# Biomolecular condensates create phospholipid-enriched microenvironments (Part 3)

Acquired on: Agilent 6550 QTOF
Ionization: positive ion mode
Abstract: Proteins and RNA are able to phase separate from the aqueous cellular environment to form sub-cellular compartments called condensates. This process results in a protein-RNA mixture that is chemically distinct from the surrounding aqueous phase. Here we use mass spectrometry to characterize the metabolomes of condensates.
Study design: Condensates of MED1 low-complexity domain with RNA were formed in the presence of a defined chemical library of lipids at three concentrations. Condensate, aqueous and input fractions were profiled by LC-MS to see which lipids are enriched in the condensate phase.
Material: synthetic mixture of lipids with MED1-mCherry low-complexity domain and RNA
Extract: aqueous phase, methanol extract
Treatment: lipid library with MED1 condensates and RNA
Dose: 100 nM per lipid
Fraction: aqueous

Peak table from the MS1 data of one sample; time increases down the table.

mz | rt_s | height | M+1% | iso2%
449.285 | 1677 | 1.0e4 | - | -
249.140 | 1677 | 1.0e4 | - | -
121.058 | 1677 | 9.4e3 | - | -
149.054 | 1678 | 4.1e4 | - | -
137.054 | 1678 | 2.7e4 | - | -
203.134 | 1678 | 2.2e4 | - | -
291.260 | 1678 | 2.2e4 | - | -
347.177 | 1678 | 2.0e4 | - | -
341.192 | 1678 | 2.0e4 | - | -
214.084 | 1678 | 1.7e4 | - | -
211.092 | 1678 | 1.7e4 | - | -
175.105 | 1678 | 1.5e4 | - | -
195.168 | 1678 | 1.4e4 | - | -
201.107 | 1678 | 1.3e4 | - | -
229.082 | 1678 | 1.1e4 | - | -
229.174 | 1678 | 1.0e4 | - | -
232.149 | 1678 | 9.9e3 | - | -
227.160 | 1681 | 2.8e4 | - | -
335.234 | 1681 | 2.4e4 | - | -
163.040 | 1682 | 3.4e4 | - | -
265.254 | 1682 | 3.2e4 | - | -
370.259 | 1682 | 2.9e4 | - | -
347.184 | 1682 | 2.0e4 | - | -
345.070 | 1682 | 1.4e4 | - | -
227.129 | 1682 | 1.4e4 | - | -
179.107 | 1682 | 1.3e4 | - | -
358.225 | 1682 | 1.3e4 | - | -
263.237 | 1683 | 4.3e4 | - | -
296.218 | 1683 | 3.4e4 | - | -
369.240 | 1683 | 3.0e4 | - | -
313.194 | 1683 | 2.6e4 | - | -
291.267 | 1683 | 2.6e4 | - | -
341.198 | 1683 | 2.1e4 | - | -
171.139 | 1683 | 2.1e4 | - | -
210.194 | 1683 | 2.1e4 | - | -
199.170 | 1683 | 2.0e4 | - | -
270.207 | 1683 | 1.6e4 | - | -
265.215 | 1683 | 1.2e4 | - | -
133.051 | 1683 | 1.1e4 | - | -
268.228 | 1683 | 1.1e4 | - | -
